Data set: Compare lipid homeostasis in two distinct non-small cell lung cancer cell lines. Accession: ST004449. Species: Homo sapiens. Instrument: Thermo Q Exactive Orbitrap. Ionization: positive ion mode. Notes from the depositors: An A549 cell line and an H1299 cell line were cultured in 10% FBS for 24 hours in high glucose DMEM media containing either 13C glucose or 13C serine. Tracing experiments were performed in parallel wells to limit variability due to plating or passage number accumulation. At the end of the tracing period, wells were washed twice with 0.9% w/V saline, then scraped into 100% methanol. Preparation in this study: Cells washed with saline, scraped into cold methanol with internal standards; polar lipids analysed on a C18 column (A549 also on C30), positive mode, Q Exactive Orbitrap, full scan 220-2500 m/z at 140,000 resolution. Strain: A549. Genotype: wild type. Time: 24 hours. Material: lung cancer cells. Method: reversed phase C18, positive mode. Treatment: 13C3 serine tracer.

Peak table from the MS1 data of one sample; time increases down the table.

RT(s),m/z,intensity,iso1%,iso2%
895,837.8140,4.1e5,61,91
895,841.8280,3.2e5,78,-
896,1339.2219,2.6e5,78,-
896,844.8374,2.4e5,-,-
896,970.7861,2.2e5,77,55
897,786.6367,1.2e6,51,-
897,833.8013,2.6e5,73,-
898,1288.1145,6.0e5,85,42
898,808.6196,4.1e5,46,-
898,633.5416,2.4e5,-,-
898,1325.1814,2.1e5,65,-
898,796.4561,2.1e5,-,-
898,850.8565,2.0e5,-,-
899,824.7705,1.4e6,55,20
899,791.5011,5.9e5,42,-
899,846.2930,3.8e5,83,65
899,845.8404,3.6e5,69,96
899,699.6045,3.4e5,-,-
899,843.8336,3.4e5,-,-
899,835.8071,3.4e5,74,-
899,827.7807,2.8e5,62,38
899,953.8267,2.5e5,71,53
899,593.5503,2.4e5,-,-
900,858.6957,6.2e5,-,-
900,720.6862,2.3e5,52,-
900,852.8049,2.0e5,59,61
901,851.8603,2.3e5,-,-
902,778.6925,4.1e5,-,-
902,684.6302,1.2e6,-,-
902,859.6986,3.1e5,-,-
903,864.7178,1.6e6,-,-
903,862.7113,9.7e5,80,-
903,842.7354,7.0e5,-,-
903,824.7261,5.2e5,51,-
903,840.7298,4.1e5,75,-
904,767.4440,6.4e5,42,-
904,822.7183,3.1e5,72,-
904,772.3994,2.5e5,-,-
905,828.6824,4.1e5,45,-
905,804.6816,3.2e5,55,-
905,812.6519,3.2e5,45,-
905,647.5371,2.9e5,54,-
905,788.6505,2.6e5,55,-
907,946.7261,2.0e5,-,-
908,535.5449,3.9e5,31,-
909,995.9114,3.4e5,67,-
909,833.7412,2.1e5,-,-
910,884.7105,7.4e5,56,18
910,712.6803,3.3e5,49,-
910,734.6639,2.1e5,54,-
911,906.6938,2.4e5,52,-
911,382.3005,2.1e5,-,-
912,645.5591,3.2e5,-,-
912,854.6987,2.9e5,-,-
912,1016.8101,2.0e5,67,-
913,547.4717,4.9e5,46,-
913,952.8886,3.8e5,-,-
914,1279.3532,2.8e5,66,-
915,865.7133,1.4e6,65,78
915,1395.9314,6.0e5,80,40
915,1373.9495,5.7e5,84,40
915,1276.3544,2.7e5,121,-
915,704.6473,2.1e5,-,-
916,951.8840,5.6e5,-,-
916,664.6510,2.2e5,-,-
916,923.6732,2.1e5,61,102
916,1250.1364,2.9e5,72,-
916,458.3910,1.9e5,-,-
917,830.6989,1.0e6,62,17
917,852.6804,2.5e5,65,-
917,1591.4384,2.1e5,110,83
918,711.6989,1.7e6,42,15
918,709.6923,7.7e5,-,-
918,756.6355,7.3e5,43,21
918,1326.2785,7.2e5,81,30
918,688.5997,6.4e5,-,-
918,1324.2761,5.7e5,91,-
918,689.6032,4.7e5,-,-
918,616.6289,4.1e5,45,-
918,754.6284,3.4e5,-,-
919,690.6063,1.3e6,48,16
919,710.6969,6.9e5,-,-
919,732.5896,3.3e5,55,54
919,755.6315,2.8e5,-,-
919,614.6227,2.7e5,-,-
919,556.5296,2.3e5,-,-
919,266.2747,1.9e5,-,-
920,911.7795,3.7e5,61,-
921,922.7243,5.1e5,-,-
921,950.7993,5.0e5,-,-
921,247.1326,2.0e5,-,-
922,810.6692,2.1e5,-,-
922,761.6713,2.1e5,-,-
923,721.5888,2.0e6,55,-
923,954.7529,3.3e5,70,-
923,856.7155,2.8e5,55,-
923,737.5627,2.5e5,-,-
923,451.4502,2.1e5,-,-
923,924.7990,2.0e5,-,-
923,605.5476,2.3e6,38,-
